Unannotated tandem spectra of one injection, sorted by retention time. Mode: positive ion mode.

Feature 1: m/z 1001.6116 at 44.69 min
MAJOR [50-100%]: [643.300]
MODERATE [15-50%]: [559.288 783.583 823.701 897.386 916.491 959.094 983.730 987.200]
MINOR [0-15%]: [355.327 422.348 483.459 578.114 723.619 780.335 878.867 971.028 984.554]

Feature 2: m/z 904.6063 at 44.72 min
MAJOR [50-100%]: [604.597 605.507 796.671 887.740]
MODERATE [15-50%]: [341.279 459.247 575.626 577.769 624.718 633.587 648.338 711.152 806.447 833.061 844.217 860.573 861.825 886.859]

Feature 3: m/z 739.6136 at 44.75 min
MAJOR [50-100%]: [532.284 533.286]
MODERATE [15-50%]: [213.127 549.285 683.356]
MINOR [0-15%]: [143.884 186.044 214.131 231.895 250.040 285.129 324.800 380.703 426.997 525.183 599.379 682.356 724.396]

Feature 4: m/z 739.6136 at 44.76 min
MAJOR [50-100%]: [533.261 683.316]
MODERATE [15-50%]: [532.327 549.389]
MINOR [0-15%]: [399.371 522.354 534.306 548.387 550.582 598.681 679.519 684.428 721.514]

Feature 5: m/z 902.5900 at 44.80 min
MAJOR [50-100%]: [603.656 885.833]
MINOR [0-15%]: [512.723 540.615 579.598 601.641 605.600 620.440 631.706 644.469 677.413 684.604 696.352 780.097 842.680 874.677 882.392 884.657]

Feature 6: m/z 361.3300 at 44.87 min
MAJOR [50-100%]: [91.055 117.011 122.097 147.022 165.033 223.054 305.038]
MODERATE [15-50%]: [95.087 105.072 109.103 119.089 121.102 151.149 159.022 225.073 229.009 290.981 343.341]

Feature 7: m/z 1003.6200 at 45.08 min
MAJOR [50-100%]: [1003.622]
MINOR [0-15%]: [263.173 643.923 644.579 645.365 680.375 704.501 717.197 749.737 785.471 844.785 918.429 946.787 947.826 959.714 985.614 987.103 993.400]

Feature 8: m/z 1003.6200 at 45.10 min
MAJOR [50-100%]: [352.335 644.349 645.620 900.687 918.694 919.583 986.783]
MODERATE [15-50%]: [493.339 517.795 559.405 643.641 656.675 709.486 728.812 841.542 924.773 973.438 992.697]

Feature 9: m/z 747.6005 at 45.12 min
MAJOR [50-100%]: [407.334]
MODERATE [15-50%]: [408.403 463.386 481.365 606.695 629.686]
MINOR [0-15%]: [184.079 618.413]

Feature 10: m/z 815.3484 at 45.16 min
MAJOR [50-100%]: [195.038]
MODERATE [15-50%]: [116.969 184.075]

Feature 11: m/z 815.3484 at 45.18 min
MAJOR [50-100%]: [194.977]
MODERATE [15-50%]: [755.632]
MINOR [0-15%]: [184.125 457.345 630.665 686.380 754.940 797.735]

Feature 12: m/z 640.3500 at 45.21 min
MAJOR [50-100%]: [584.257]
MODERATE [15-50%]: [583.252]
MINOR [0-15%]: [102.118 122.908 285.334 323.170 332.134 337.239 387.195 399.924 437.999 472.784 472.841 527.190 541.887 546.392 598.582]

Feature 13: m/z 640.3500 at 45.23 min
MAJOR [50-100%]: [584.312 623.344]
MODERATE [15-50%]: [583.193 622.314]
MINOR [0-15%]: [434.170 577.563 585.288 595.161 605.686]

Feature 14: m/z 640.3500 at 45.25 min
MAJOR [50-100%]: [584.322 623.374]
MODERATE [15-50%]: [583.205 622.526]
MINOR [0-15%]: [433.234 434.242 556.379 577.604 595.693 604.848 624.233]

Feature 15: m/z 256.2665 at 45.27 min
MAJOR [50-100%]: [238.174 239.209]
MODERATE [15-50%]: [185.047 200.173 219.933]
MINOR [0-15%]: [116.105 119.072 123.163 158.176 211.260 221.161 224.251]

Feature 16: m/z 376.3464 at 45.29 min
MAJOR [50-100%]: [359.359]
MODERATE [15-50%]: [321.157]
MINOR [0-15%]: [314.332 319.142 320.218 341.251 358.389 364.883]

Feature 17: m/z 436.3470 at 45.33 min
MAJOR [50-100%]: [391.253]
MODERATE [15-50%]: [419.351]
MINOR [0-15%]: [418.438]

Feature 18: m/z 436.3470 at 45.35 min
MAJOR [50-100%]: [391.254]
MINOR [0-15%]: [418.473 419.336]

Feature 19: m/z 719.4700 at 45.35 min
MAJOR [50-100%]: [184.075]
MODERATE [15-50%]: [191.145 192.149]
MINOR [0-15%]: [90.927 166.844 185.079 228.893 256.193 268.302 274.224 282.109 383.181 396.804 428.432 500.278 501.287]

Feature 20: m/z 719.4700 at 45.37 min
MAJOR [50-100%]: [702.495]
MODERATE [15-50%]: [646.423 701.793]
MINOR [0-15%]: [192.084 533.273 534.271 645.435]

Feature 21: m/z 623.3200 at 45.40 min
MAJOR [50-100%]: [623.324]
MODERATE [15-50%]: [434.162]
MINOR [0-15%]: [147.118 148.122 189.166 190.169 245.000 295.113 296.116 377.095 378.098 379.099 433.159 435.164 510.193]

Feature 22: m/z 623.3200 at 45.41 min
MAJOR [50-100%]: [434.141 567.266]
MODERATE [15-50%]: [417.153 433.138 435.121 510.182 511.210 566.261]
MINOR [0-15%]: [271.179 272.160 273.170 335.161 336.153 337.117 361.104 377.070 378.080 454.118]

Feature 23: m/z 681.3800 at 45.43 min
MAJOR [50-100%]: [323.297 622.467]
MODERATE [15-50%]: [397.173 663.565]
MINOR [0-15%]: [383.004 415.269 423.381 425.292 446.838 519.022 616.120 621.398 623.451 625.375 661.509 664.664 672.370 673.005]

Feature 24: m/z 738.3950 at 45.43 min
MAJOR [50-100%]: [532.284 738.396]
MODERATE [15-50%]: [213.126 229.101 548.267]
MINOR [0-15%]: [93.038 185.138 191.146 242.154 249.946 313.306 382.849 448.946 492.209 523.983 529.051 655.226 682.364]

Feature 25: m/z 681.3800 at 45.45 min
MAJOR [50-100%]: [622.264]
MODERATE [15-50%]: [323.255 397.285 663.445]
MINOR [0-15%]: [195.016 309.676 338.158 341.028 415.349 493.080 623.523 625.483 636.461 645.597]

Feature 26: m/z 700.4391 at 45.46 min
MAJOR [50-100%]: [700.436]
MODERATE [15-50%]: [482.267]
MINOR [0-15%]: [100.981 264.099 377.086 428.115 485.075 488.681 511.222 561.195 561.476 615.316]

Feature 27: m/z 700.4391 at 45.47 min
MAJOR [50-100%]: [482.379 682.472]
MODERATE [15-50%]: [264.086 311.245 483.464 613.534 641.104 644.510 655.417]
MINOR [0-15%]: [364.292 411.506 466.360 481.758 508.296 510.256 517.568 559.411 637.690]

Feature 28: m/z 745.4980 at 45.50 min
MAJOR [50-100%]: [191.145]
MINOR [0-15%]: [135.082 149.098 163.150 184.075 555.270]

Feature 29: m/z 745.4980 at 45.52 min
MAJOR [50-100%]: [191.098 644.333 700.484]
MODERATE [15-50%]: [410.186 532.365 588.460 604.642]
MINOR [0-15%]: [184.120 219.129 325.251 508.404 555.348 587.802 699.150 727.668 728.616]

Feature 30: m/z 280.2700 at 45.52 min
MAJOR [50-100%]: [263.240 280.267]
MODERATE [15-50%]: [245.229]
MINOR [0-15%]: [95.087 109.102 114.093 123.118 128.108 137.134 142.124 149.134 151.150 156.140 161.134 163.150 165.165 179.181 184.171]

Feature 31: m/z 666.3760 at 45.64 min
MAJOR [50-100%]: [621.317]
MODERATE [15-50%]: [509.191 565.254]
MINOR [0-15%]: [223.054 271.209 279.117 335.181 433.159 453.128]

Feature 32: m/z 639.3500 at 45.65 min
MAJOR [50-100%]: [527.191 583.255]
MODERATE [15-50%]: [331.134 337.026 338.030 394.093 395.096 526.189 582.250]
MINOR [0-15%]: [147.118 163.964 339.032 377.093 387.195 393.089 433.157 470.124 471.130]

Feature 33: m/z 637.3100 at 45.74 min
MAJOR [50-100%]: [581.249]
MODERATE [15-50%]: [525.186 637.312]
MINOR [0-15%]: [393.091]

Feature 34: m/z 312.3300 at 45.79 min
MAJOR [50-100%]: [295.270]
MODERATE [15-50%]: [240.283 277.302 294.360]
MINOR [0-15%]: [138.065 239.228 257.309 258.260 276.306]

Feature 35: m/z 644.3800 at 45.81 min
MAJOR [50-100%]: [375.268 376.160 588.418 626.594 627.478 632.762]
MODERATE [15-50%]: [191.139 212.157 410.247 474.934 532.251 587.617 609.420]

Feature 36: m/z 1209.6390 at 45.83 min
MAJOR [50-100%]: [1080.417]
MODERATE [15-50%]: [1024.533 1062.560 1136.590]
MINOR [0-15%]: [950.530 968.461 979.524 1006.446 1081.346 1118.426 1150.068 1165.484 1174.849]

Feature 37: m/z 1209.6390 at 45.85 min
MAJOR [50-100%]: [1080.439]
MODERATE [15-50%]: [1024.431 1062.520]
MINOR [0-15%]: [816.147 968.229 1006.473 1023.486 1136.049 1136.656]

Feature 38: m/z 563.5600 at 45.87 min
MAJOR [50-100%]: [282.266]
MODERATE [15-50%]: [545.532]
MINOR [0-15%]: [491.562 505.550 528.707 546.712]

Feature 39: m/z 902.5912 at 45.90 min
MAJOR [50-100%]: [603.561]
MODERATE [15-50%]: [885.732]
MINOR [0-15%]: [577.289 604.955 846.654]

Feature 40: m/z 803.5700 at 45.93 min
MAJOR [50-100%]: [219.158 220.157 786.452]
MODERATE [15-50%]: [221.176 785.205]
MINOR [0-15%]: [203.161 204.208 413.349 562.323 673.713 729.538 730.498]

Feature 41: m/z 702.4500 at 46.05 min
MAJOR [50-100%]: [184.075]
MODERATE [15-50%]: [313.276 339.292 702.444]
MINOR [0-15%]: [185.079 629.104]

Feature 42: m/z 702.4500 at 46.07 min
MAJOR [50-100%]: [364.226 390.380]
MODERATE [15-50%]: [184.000 313.383 339.272 561.605 684.691]
MINOR [0-15%]: [392.431 447.427 483.382 552.038 576.738 644.469 646.457 656.654 667.519 685.736]

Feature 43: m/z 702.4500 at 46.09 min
MAJOR [50-100%]: [364.243 390.248 684.552]
MODERATE [15-50%]: [184.014 313.301 339.260]
MINOR [0-15%]: [185.068 350.943 392.279 447.186 561.507 614.774 644.605 646.476 670.132 685.653 693.654]

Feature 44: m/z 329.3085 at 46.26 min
MAJOR [50-100%]: [252.931 311.244]
MODERATE [15-50%]: [251.000 257.212 268.268]
MINOR [0-15%]: [133.049 175.072 251.884 255.160 259.279 269.098 273.171 297.234 312.292]

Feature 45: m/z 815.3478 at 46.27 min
MAJOR [50-100%]: [184.075]
MODERATE [15-50%]: [116.969 195.038]
MINOR [0-15%]: [185.078 219.176]

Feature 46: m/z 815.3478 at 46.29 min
MAJOR [50-100%]: [194.995]
MODERATE [15-50%]: [184.030 630.656]
MINOR [0-15%]: [219.197 556.230 629.617 674.657 770.631 796.708 797.715 798.738]

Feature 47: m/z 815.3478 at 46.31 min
MAJOR [50-100%]: [194.943]
MODERATE [15-50%]: [184.110 630.659]
MINOR [0-15%]: [219.160 556.365 597.452 612.342 629.729 797.003 797.749]

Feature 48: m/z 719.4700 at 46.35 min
MAJOR [50-100%]: [184.075 191.145 192.148]
MINOR [0-15%]: [135.082 193.152 396.366 589.283]

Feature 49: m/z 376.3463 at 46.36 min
MAJOR [50-100%]: [321.032]
MODERATE [15-50%]: [91.055 245.000 320.116]
MINOR [0-15%]: [117.011 147.022 159.021 163.017 175.017 205.769 223.054 263.045 264.052 319.115 373.967]

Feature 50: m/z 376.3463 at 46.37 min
MAJOR [50-100%]: [321.016]
MODERATE [15-50%]: [320.135 358.292 359.332]
MINOR [0-15%]: [223.156 279.136 319.117]

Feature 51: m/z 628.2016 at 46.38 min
MAJOR [50-100%]: [341.304]
MODERATE [15-50%]: [342.267 344.125]
MINOR [0-15%]: [269.216 343.246 371.181 445.119 572.000 593.204 609.803 610.569 611.411]

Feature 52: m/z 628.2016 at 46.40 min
MAJOR [50-100%]: [341.287]
MODERATE [15-50%]: [342.287 344.154 371.015 610.359 611.432]
MINOR [0-15%]: [223.011 269.221 355.100 593.120]

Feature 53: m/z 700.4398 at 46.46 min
MAJOR [50-100%]: [364.306 390.353 644.454 682.520 683.553]
MODERATE [15-50%]: [337.310 585.593 668.914]
MINOR [0-15%]: [191.118 422.408 434.351 482.213 509.392 595.426 643.746 664.221 677.677 680.297]

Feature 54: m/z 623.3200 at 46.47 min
MAJOR [50-100%]: [623.324]
MODERATE [15-50%]: [434.162]
MINOR [0-15%]: [147.119 148.122 189.166 190.169 239.049 245.000 295.112 296.115 321.031 377.095 378.099 379.101 433.159 435.165]

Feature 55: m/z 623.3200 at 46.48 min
MAJOR [50-100%]: [433.160 434.157 567.284]
MODERATE [15-50%]: [417.145 435.144 510.195 511.206 566.323]
MINOR [0-15%]: [272.256 279.054 321.054 336.181 352.209 361.134 377.045 378.163 454.123 509.251]

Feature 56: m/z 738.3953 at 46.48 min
MAJOR [50-100%]: [738.396]
MODERATE [15-50%]: [229.101 548.257]
MINOR [0-15%]: [95.087 107.053 174.802 184.076 191.145 213.127 266.267 302.117 377.164 381.724 451.240 482.763 590.296 631.995 632.291]

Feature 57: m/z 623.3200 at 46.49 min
MAJOR [50-100%]: [434.183 623.324]
MODERATE [15-50%]: [417.166 433.155 435.164 510.228 566.332 567.314]
MINOR [0-15%]: [239.100 279.096 320.988 352.263 361.081 377.102 378.133 454.139 509.244 511.198]

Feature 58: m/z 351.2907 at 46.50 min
MAJOR [50-100%]: [333.269]
MODERATE [15-50%]: [315.376 334.312]
MINOR [0-15%]: [111.149 151.154 183.225 197.202 225.204 239.120 253.242 263.239 295.286 309.157 316.356 323.384]

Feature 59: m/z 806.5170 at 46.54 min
MAJOR [50-100%]: [806.516]
MODERATE [15-50%]: [184.075 370.178 588.347]
MINOR [0-15%]: [152.008 219.176 241.159]

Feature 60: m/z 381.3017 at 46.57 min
MAJOR [50-100%]: [363.322]
MODERATE [15-50%]: [309.322]
MINOR [0-15%]: [253.205 291.301 327.397 345.267 364.213]

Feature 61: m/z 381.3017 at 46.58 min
MAJOR [50-100%]: [363.329]
MODERATE [15-50%]: [309.274 381.304]
MINOR [0-15%]: [253.265 327.358 345.414 364.266]

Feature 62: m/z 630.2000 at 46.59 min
MAJOR [50-100%]: [373.175 595.317 612.603]
MODERATE [15-50%]: [223.060 342.290 344.018 345.290 346.255 371.242 372.265 388.141 447.300 543.446 567.666 611.766 613.578]
MINOR [0-15%]: [264.139 341.383]

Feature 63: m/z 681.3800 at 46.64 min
MAJOR [50-100%]: [323.237 397.228 622.314]
MODERATE [15-50%]: [621.594 663.461]
MINOR [0-15%]: [369.306 399.180 425.206 452.954 511.540 535.564 546.919 568.105 623.453 625.340 630.186 646.052 654.626]

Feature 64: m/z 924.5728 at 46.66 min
MAJOR [50-100%]: [577.450 621.863 627.472 706.369 906.602 907.915]
MODERATE [15-50%]: [228.224 255.115 304.098 371.344 405.190 628.614 637.389 651.539 718.270 761.922 809.790 889.729]

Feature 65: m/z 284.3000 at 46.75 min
MAJOR [50-100%]: [267.257]
MODERATE [15-50%]: [249.210]
MINOR [0-15%]: [130.117 158.165 172.219 247.229 248.241 256.166 266.242]

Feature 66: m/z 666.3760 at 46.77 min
MAJOR [50-100%]: [509.190 621.317]
MODERATE [15-50%]: [223.054 279.117 433.159 453.128]
MINOR [0-15%]: [147.119 215.146 271.209 335.181 377.096 397.065 565.255]

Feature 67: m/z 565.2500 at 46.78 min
MAJOR [50-100%]: [509.173]
MODERATE [15-50%]: [335.168]
MINOR [0-15%]: [271.177 279.080 309.304 453.098]

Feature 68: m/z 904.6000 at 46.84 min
MAJOR [50-100%]: [887.774]
MINOR [0-15%]: [385.321 490.390 605.736 621.488 626.493 633.324 635.486 748.199 799.849 858.711 867.311 868.493 895.886]

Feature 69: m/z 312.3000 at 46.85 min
MAJOR [50-100%]: [240.192]
MODERATE [15-50%]: [239.215 257.317 258.218]
MINOR [0-15%]: [109.145 222.266 238.287 295.258]

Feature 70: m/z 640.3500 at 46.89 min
MAJOR [50-100%]: [311.297 312.301 584.258]
MODERATE [15-50%]: [117.056 313.304]
MINOR [0-15%]: [118.059 387.197 388.197 433.155 434.162 528.190 583.261]

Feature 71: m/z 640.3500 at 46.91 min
MAJOR [50-100%]: [311.236 312.289 584.249 623.376]
MODERATE [15-50%]: [313.339 583.344]
MINOR [0-15%]: [331.230 433.182 434.253 505.189 535.410 577.568 582.564 585.334 595.377 605.622 621.708 622.551]

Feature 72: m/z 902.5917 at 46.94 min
MAJOR [50-100%]: [603.633]
MODERATE [15-50%]: [885.849]
MINOR [0-15%]: [287.108 381.392 433.258 438.958 506.366 601.605 605.436 641.418 669.609 698.015 730.705 732.723 804.808 820.950 864.618 884.624]

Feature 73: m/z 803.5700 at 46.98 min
MAJOR [50-100%]: [219.083 220.088]
MODERATE [15-50%]: [221.141 785.888 786.548]
MINOR [0-15%]: [203.091 204.076 413.312 560.321 730.321 785.044]

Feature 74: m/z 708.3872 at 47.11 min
MAJOR [50-100%]: [621.333 663.490]
MODERATE [15-50%]: [667.327]

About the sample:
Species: Mus musculus
Mass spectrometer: LTQ Orbitrap Velos
Preparation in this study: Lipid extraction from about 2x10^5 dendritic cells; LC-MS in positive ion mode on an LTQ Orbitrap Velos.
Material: dendritic cells
Method: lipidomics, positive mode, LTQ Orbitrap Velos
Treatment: West Nile virus wild type (WNV-NY)
Time: 12 h
Data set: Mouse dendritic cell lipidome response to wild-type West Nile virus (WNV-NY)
